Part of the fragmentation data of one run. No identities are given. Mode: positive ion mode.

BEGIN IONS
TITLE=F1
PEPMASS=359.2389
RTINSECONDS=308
89.0579 40
145.1034 34
164.1046 52
178.1185 35
221.1041 40
241.1916 38
266.2641 37
275.1579 44
283.1283 34
322.2036 37
327.1958 36
343.2281 45
357.2003 100
357.2556 55
END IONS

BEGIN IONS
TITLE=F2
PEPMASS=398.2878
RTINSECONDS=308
147.0170 46
185.0700 37
197.0969 34
204.1102 37
227.1054 47
315.1539 68
323.2231 78
350.1691 34
351.1941 42
355.2001 41
361.2328 100
378.2737 36
378.6745 35
396.2378 48
END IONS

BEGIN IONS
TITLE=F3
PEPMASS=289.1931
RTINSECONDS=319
119.0820 72
140.1019 58
148.1147 58
149.0925 66
161.1297 67
189.1729 100
194.9791 67
223.1241 62
229.0749 59
237.0920 61
245.1581 66
252.1377 68
273.2200 61
287.1608 74
END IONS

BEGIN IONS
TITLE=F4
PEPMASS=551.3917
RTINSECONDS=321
251.1314 7
263.1308 74
264.1343 8
265.1443 5
279.1889 6
281.1418 19
282.1468 7
295.1561 100
296.1595 22
297.1639 7
299.1501 6
313.1673 58
314.1720 11
537.3780 5
END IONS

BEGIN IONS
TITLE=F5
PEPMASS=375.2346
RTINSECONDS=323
164.1084 33
193.0846 26
263.1335 29
279.1910 100
288.1649 18
290.1816 37
295.1596 20
329.1707 50
330.1683 33
331.1806 26
357.2033 17
358.2066 17
359.2292 26
373.1930 30
END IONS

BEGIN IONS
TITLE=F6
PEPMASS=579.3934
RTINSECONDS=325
159.1124 4
279.1925 29
280.1953 7
281.2031 4
288.1071 4
301.1727 33
320.2321 5
321.1326 6
321.2370 6
322.1355 9
323.2184 100
324.2225 16
562.3279 4
577.2575 4
END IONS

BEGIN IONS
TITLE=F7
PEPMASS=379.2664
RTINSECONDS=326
206.1155 12
207.1183 12
235.1288 15
247.1608 12
279.1506 13
279.1894 100
280.1957 39
295.1544 28
301.1695 11
330.2408 13
344.2256 17
361.2326 11
362.2613 15
377.2333 27
END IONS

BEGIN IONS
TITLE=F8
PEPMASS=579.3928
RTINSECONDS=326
279.1913 13
280.1966 4
295.1616 4
301.1743 9
321.1280 9
321.1933 4
321.2422 4
322.1333 4
322.2373 2
323.2182 100
324.2213 12
325.2219 3
526.3012 2
563.3450 2
END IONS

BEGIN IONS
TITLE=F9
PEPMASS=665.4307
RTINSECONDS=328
263.1297 34
281.1384 22
295.1581 100
296.1605 18
301.1727 41
313.1675 69
321.1368 22
363.2451 17
391.1831 15
407.2683 15
409.2209 15
507.3061 13
535.3248 21
663.3293 23
END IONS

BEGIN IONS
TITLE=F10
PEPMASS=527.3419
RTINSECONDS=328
121.0628 18
162.0880 12
164.1071 57
186.0874 50
223.1278 85
224.1266 13
233.0942 14
279.1337 12
344.1960 12
366.1705 12
384.2263 21
396.2169 25
414.2244 100
415.2283 32
END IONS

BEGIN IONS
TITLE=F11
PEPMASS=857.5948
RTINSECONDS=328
147.1183 9
259.1254 9
295.1625 10
301.1741 100
302.1774 32
303.1809 9
451.2585 9
526.3741 9
551.3475 16
579.3627 28
580.3519 14
599.3990 13
627.2710 9
739.7025 9
END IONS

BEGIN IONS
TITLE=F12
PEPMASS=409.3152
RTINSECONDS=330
155.1109 70
161.0968 56
185.0998 62
207.1779 92
220.0606 56
252.1344 55
267.1319 59
289.1816 56
291.1322 100
325.1648 57
373.1729 94
375.2180 68
406.2471 84
407.3143 63
END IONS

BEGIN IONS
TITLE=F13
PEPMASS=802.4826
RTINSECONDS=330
199.0942 9
295.1577 26
391.2038 11
393.2238 8
409.2890 12
414.2596 10
543.2678 22
549.2897 100
550.2938 26
551.2850 9
551.3641 22
561.2833 12
562.2914 9
800.4756 12
END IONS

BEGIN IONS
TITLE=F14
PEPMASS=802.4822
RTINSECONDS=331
344.0836 16
361.1450 52
367.1684 19
409.2869 30
412.1725 17
414.2557 38
543.2686 24
544.2678 17
549.2875 100
550.2917 20
700.4067 16
745.4054 15
799.4750 16
800.4819 24
END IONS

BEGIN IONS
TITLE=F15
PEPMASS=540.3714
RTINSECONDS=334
125.0983 54
164.1065 71
239.0971 79
246.1029 60
375.2455 75
390.2325 57
393.2541 52
412.1847 83
427.2627 56
430.2016 100
498.4905 77
510.0141 66
510.7110 61
537.3364 75
END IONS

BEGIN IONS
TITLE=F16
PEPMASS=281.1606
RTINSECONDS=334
95.0843 9
109.1030 8
111.0093 6
129.0672 8
139.0178 7
147.1134 6
229.0671 6
230.1045 8
256.0109 8
264.1278 7
270.1294 8
272.1383 6
279.1541 19
279.1909 100
END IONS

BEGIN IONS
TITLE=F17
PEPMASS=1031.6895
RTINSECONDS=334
186.0858 2
223.1259 3
374.2280 3
396.2118 4
414.2227 38
415.2277 14
416.2230 3
527.3072 100
528.3113 25
529.3153 4
530.3162 2
END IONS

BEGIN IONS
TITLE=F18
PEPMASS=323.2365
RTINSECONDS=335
137.0583 82
161.1341 53
164.1002 64
167.0467 57
186.1328 49
200.1385 49
222.1555 64
267.2749 58
269.8614 65
275.1992 100
277.2165 66
281.1335 56
283.1314 69
321.2411 94
END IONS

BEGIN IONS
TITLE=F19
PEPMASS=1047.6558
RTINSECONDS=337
361.1524 39
379.1630 16
386.2019 13
415.2238 22
526.3176 14
540.3398 75
541.3384 27
543.2757 100
544.2775 33
549.2902 80
550.2891 17
561.2930 41
683.3161 15
865.4538 20
END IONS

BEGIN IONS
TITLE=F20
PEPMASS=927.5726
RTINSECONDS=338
374.2262 17
397.2117 22
414.2241 61
415.2310 31
416.2261 21
421.2313 20
527.3079 100
528.3019 32
528.3320 24
540.3384 61
541.3463 24
549.2880 57
550.2886 17
829.4164 25
END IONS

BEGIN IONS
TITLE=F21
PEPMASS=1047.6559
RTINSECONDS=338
164.1069 12
361.1382 12
527.3190 11
540.3377 81
541.3382 14
543.2740 100
543.7755 14
544.2750 24
549.2906 90
550.3050 33
561.2847 69
562.2912 33
795.9429 13
865.4725 13
END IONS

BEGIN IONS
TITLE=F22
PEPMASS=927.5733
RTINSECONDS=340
223.1278 19
321.1390 11
396.2152 22
414.2222 80
415.2306 34
421.2302 31
526.3135 11
526.3403 11
527.3076 100
528.3115 31
543.2883 22
549.2885 26
550.2901 13
830.4853 11
END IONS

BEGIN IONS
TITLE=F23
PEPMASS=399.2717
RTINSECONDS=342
50.9923 8
142.0756 9
199.0720 50
219.1053 8
223.1326 14
225.0826 13
255.1338 8
281.1409 9
299.1598 100
314.1937 9
327.1736 8
363.2451 11
364.2525 18
383.2187 8
END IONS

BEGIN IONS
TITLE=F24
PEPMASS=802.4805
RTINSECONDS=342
81.0854 11
191.1101 11
321.1398 28
327.1988 10
397.2344 11
403.2364 13
404.2049 10
405.2599 14
421.2267 100
422.2335 23
427.6739 10
469.1855 11
492.2639 11
549.2930 13
END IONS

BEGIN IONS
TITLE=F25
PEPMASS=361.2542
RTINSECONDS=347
107.0506 12
131.0879 12
163.0734 16
179.1394 24
182.1615 15
263.1613 14
279.1546 20
300.2000 13
311.1432 12
315.7098 12
315.9008 11
317.2072 22
345.2458 12
359.2147 100
END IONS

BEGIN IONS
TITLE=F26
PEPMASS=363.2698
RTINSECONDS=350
139.1049 5
150.9697 5
165.8349 4
177.1265 5
195.0292 4
201.1219 4
237.1166 4
277.1391 4
280.0392 4
295.1317 5
322.9867 4
331.2369 4
361.1252 4
361.2338 100
END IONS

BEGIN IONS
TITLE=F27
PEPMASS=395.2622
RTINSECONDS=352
117.0663 16
179.1455 30
223.1246 19
235.1299 79
249.1472 24
289.1383 18
295.1458 16
307.1505 44
317.2076 44
318.2110 18
361.2340 100
362.2357 26
363.2437 13
377.2289 17
END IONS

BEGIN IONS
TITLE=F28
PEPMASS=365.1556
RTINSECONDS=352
147.1159 9
159.1097 10
179.7851 9
182.0740 9
194.1322 9
199.0829 11
206.7573 11
276.0498 9
279.1207 9
284.1237 9
319.2628 9
320.9507 11
362.2361 16
363.2489 100
END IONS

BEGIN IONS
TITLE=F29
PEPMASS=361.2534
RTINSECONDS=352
105.0297 46
105.0705 47
145.0927 45
149.1045 59
167.0930 45
173.0972 48
175.1479 46
183.1498 56
201.1269 53
211.0598 59
214.1631 46
279.1536 46
321.1993 65
359.2190 100
END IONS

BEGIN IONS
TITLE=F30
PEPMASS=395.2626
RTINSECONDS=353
179.1042 9
179.1400 11
207.0955 9
221.1174 8
223.1277 15
231.1302 11
235.1294 100
236.1339 22
249.1451 43
295.1501 12
307.1492 30
317.2057 7
361.2342 74
362.2327 23
END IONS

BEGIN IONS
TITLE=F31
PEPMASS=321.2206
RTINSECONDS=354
107.0855 58
117.8579 48
129.0719 53
139.1165 49
142.1043 51
149.0924 56
159.1198 62
179.1408 68
245.1859 52
255.2092 56
257.1830 60
275.1963 56
277.2159 100
319.2253 94
END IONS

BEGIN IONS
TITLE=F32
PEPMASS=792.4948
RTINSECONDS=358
219.0980 93
339.2154 52
362.2400 40
390.1926 77
395.2390 93
417.2159 41
419.2408 95
421.2548 61
423.2004 36
423.2825 60
479.1874 80
678.3326 41
689.4286 100
694.3408 36
END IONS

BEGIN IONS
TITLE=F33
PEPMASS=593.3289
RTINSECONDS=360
135.0434 81
137.0958 32
138.0891 43
143.1431 32
147.1185 56
166.0857 52
170.0364 33
193.0054 51
238.2130 56
248.0912 100
249.0927 49
339.2115 45
422.2939 40
557.3176 72
END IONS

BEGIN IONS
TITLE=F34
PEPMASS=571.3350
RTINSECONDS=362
202.0618 48
404.7145 21
408.2285 22
410.2269 20
414.2569 28
415.2625 31
426.2450 51
440.2549 41
458.2660 100
459.2626 41
553.3011 71
554.3001 40
555.3014 20
568.2639 25
END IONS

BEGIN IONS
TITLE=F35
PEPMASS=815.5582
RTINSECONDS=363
231.0993 51
374.9349 53
396.2443 48
404.7079 52
408.8142 48
419.2378 100
421.2550 87
435.2237 47
436.2000 53
441.2203 48
443.2388 66
483.1579 52
599.3704 48
813.4675 72
END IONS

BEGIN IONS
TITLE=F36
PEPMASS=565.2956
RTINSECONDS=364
135.0386 64
166.0853 100
195.0040 45
220.1014 46
248.0891 60
254.1165 46
274.1318 50
301.1180 81
305.0636 72
307.0605 52
344.2328 72
402.2197 51
452.2119 45
563.3315 66
END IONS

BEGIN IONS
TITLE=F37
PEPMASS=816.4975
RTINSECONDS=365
172.9737 50
173.0548 43
220.0723 48
263.9436 45
279.1536 46
298.2029 46
299.2108 49
344.2130 45
390.1964 100
396.2520 75
449.2380 48
552.2229 44
713.4247 52
759.5096 49
END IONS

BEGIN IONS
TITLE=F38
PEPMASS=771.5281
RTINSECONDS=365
95.0494 73
180.1001 80
214.1194 92
253.9770 75
263.0939 86
313.1260 80
330.9685 73
359.2097 100
421.2456 83
427.2341 73
437.1977 78
526.3146 76
643.3082 75
767.4562 85
END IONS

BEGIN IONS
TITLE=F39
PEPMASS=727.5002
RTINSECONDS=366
157.0652 58
206.1282 73
210.1019 57
287.1678 68
294.2055 77
311.0235 84
345.1405 57
353.1322 58
370.3126 61
378.2339 64
383.8038 58
415.2291 100
665.3931 58
690.3689 60
END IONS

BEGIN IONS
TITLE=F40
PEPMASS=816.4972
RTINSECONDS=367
331.2041 40
340.2222 41
390.1971 100
391.2031 54
406.1182 41
412.2821 39
510.3293 37
679.3322 60
694.3463 86
695.3410 44
713.4205 41
714.4266 47
759.4277 72
781.2416 42
END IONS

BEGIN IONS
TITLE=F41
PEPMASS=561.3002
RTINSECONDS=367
126.0530 25
153.0508 32
166.0857 100
238.2149 35
247.1045 30
248.0879 45
288.9089 31
291.1944 41
293.2060 32
301.1103 23
329.1752 22
390.2545 23
412.2519 34
448.2218 31
END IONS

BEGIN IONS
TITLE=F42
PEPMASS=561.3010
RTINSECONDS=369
134.0590 33
135.0423 76
136.0304 34
153.0516 40
220.0992 40
238.2191 31
248.0899 61
249.0899 34
270.0685 36
278.2101 33
291.1915 35
372.2609 32
390.2639 100
525.2907 62
END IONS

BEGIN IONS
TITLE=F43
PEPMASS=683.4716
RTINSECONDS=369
252.1376 71
277.1919 82
297.1797 74
298.1652 69
301.1378 100
305.1652 94
347.0512 89
371.1700 78
387.2664 69
407.3004 80
408.3085 74
416.7028 85
480.7588 89
520.3004 75
END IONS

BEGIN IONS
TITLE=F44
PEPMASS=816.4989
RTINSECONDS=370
390.1971 100
391.2031 24
408.2158 25
694.3408 57
695.3431 29
713.4253 74
714.4240 36
759.4317 23
760.4406 25
796.4840 25
END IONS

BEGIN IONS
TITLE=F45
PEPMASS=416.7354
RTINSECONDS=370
87.0355 34
105.0727 33
134.0947 52
229.1238 33
233.1130 48
235.0799 40
247.1284 36
259.1293 100
287.1628 30
321.1493 44
331.1494 30
335.1222 35
385.2270 33
415.2177 48
END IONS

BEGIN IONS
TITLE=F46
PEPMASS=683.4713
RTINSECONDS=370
200.1016 86
247.2099 86
249.1476 89
274.2212 100
291.1789 82
339.1660 86
383.1574 93
396.2563 79
397.1800 86
408.3316 86
441.2110 82
512.2846 82
533.2006 86
543.2015 89
END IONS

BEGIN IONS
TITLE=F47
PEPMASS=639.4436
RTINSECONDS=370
108.9931 11
135.0782 14
239.1345 12
240.1574 13
276.9868 12
361.2317 100
362.2407 21
363.2567 13
380.9854 12
433.2124 11
464.2636 12
482.2398 11
499.2003 12
637.2023 14
END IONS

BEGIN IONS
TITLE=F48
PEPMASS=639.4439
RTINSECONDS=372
227.1409 21
263.1623 23
303.1490 20
325.1917 22
339.2358 23
359.2632 20
361.2315 100
362.2354 28
363.2497 67
364.2534 36
472.7418 24
553.2916 23
636.3521 23
637.5877 23
END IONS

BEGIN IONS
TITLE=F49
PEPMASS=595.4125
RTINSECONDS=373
111.0389 39
124.0500 43
267.1224 40
296.9605 37
301.1393 65
309.1937 38
317.2024 39
338.2283 43
416.7146 100
417.2177 94
417.7155 39
421.2048 45
509.1750 42
509.2668 39
END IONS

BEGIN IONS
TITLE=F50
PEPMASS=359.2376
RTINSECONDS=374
107.0485 62
143.0875 56
163.1165 55
170.1220 56
217.1239 57
274.1904 92
275.2018 97
277.2149 81
279.1990 67
295.6789 57
303.2326 82
341.1971 100
343.2257 64
357.2060 65
END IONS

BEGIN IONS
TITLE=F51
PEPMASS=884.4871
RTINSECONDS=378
131.0811 8
190.0884 7
369.2070 8
371.1829 7
417.2152 7
670.3264 7
697.8102 8
794.4651 14
815.5049 8
816.4493 100
817.4484 49
818.4600 17
838.4317 15
882.4124 10
END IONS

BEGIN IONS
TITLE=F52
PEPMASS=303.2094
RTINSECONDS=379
111.1164 4
163.1089 4
164.0966 4
205.1551 6
218.0194 4
230.0868 4
237.0307 4
243.1708 4
254.2183 5
259.2025 5
283.1552 6
301.1394 100
301.1807 9
301.2157 6
END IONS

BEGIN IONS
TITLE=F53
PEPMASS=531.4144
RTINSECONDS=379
58.9944 18
133.0800 23
141.1617 20
313.1545 21
328.0857 21
352.4037 21
359.2138 25
362.1810 27
404.2355 19
409.7241 23
416.7112 19
417.2029 20
491.3954 20
529.3733 100
END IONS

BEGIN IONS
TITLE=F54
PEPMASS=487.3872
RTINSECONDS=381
218.0897 13
232.1744 15
263.0262 13
289.1342 14
321.1326 15
343.6521 13
353.1996 18
359.2060 21
408.2064 14
425.2044 15
426.2187 13
427.7075 15
485.2930 24
485.3419 100
END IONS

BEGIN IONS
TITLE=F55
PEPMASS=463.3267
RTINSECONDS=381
100.9458 66
219.1197 60
261.0448 62
283.1842 62
337.2277 62
377.2001 99
409.7165 61
410.2155 100
416.7068 81
417.1848 66
424.7121 63
426.2105 60
427.1972 76
440.1491 70
END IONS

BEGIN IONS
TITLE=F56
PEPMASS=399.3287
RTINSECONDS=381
111.0387 29
134.0930 62
203.0594 32
217.0769 32
219.1020 31
229.0711 31
231.1414 29
241.1945 29
295.1485 31
303.6858 29
319.2275 44
320.2292 40
321.2011 42
397.2902 100
END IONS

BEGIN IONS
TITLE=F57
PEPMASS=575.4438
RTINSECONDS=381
134.0916 24
235.0732 11
247.1792 11
263.1553 8
303.1270 10
322.1642 10
365.2033 13
406.1620 11
416.7069 100
417.2117 54
417.7129 13
465.2044 9
573.3339 12
573.3907 33
END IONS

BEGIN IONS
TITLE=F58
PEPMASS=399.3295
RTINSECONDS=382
149.0924 12
185.0348 10
208.1190 10
229.0717 15
240.1356 13
300.2480 10
319.2205 15
321.2076 15
322.2107 17
323.2735 11
327.1957 12
335.1842 12
383.7299 10
397.2882 100
END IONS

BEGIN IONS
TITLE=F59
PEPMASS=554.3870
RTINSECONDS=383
189.1346 20
270.0840 18
306.1640 19
332.1902 18
333.2284 19
344.1617 19
352.8970 20
389.2761 19
402.1932 18
418.2672 19
475.6754 21
511.1525 36
551.3543 100
552.3569 63
END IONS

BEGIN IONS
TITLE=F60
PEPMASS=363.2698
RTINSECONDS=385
119.0908 33
169.0776 29
170.1144 30
197.0621 32
211.0618 31
243.1276 30
286.3054 40
288.2284 33
304.7520 31
321.2030 46
332.1869 33
345.2430 40
353.1891 37
361.2315 100
END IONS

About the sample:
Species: Cyanobacteria
Acquired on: maXis
Preparation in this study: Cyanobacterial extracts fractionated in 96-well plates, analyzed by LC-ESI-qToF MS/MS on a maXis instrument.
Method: LC-ESI-qToF MS/MS, maXis
Study: Cyanobacteria
Repository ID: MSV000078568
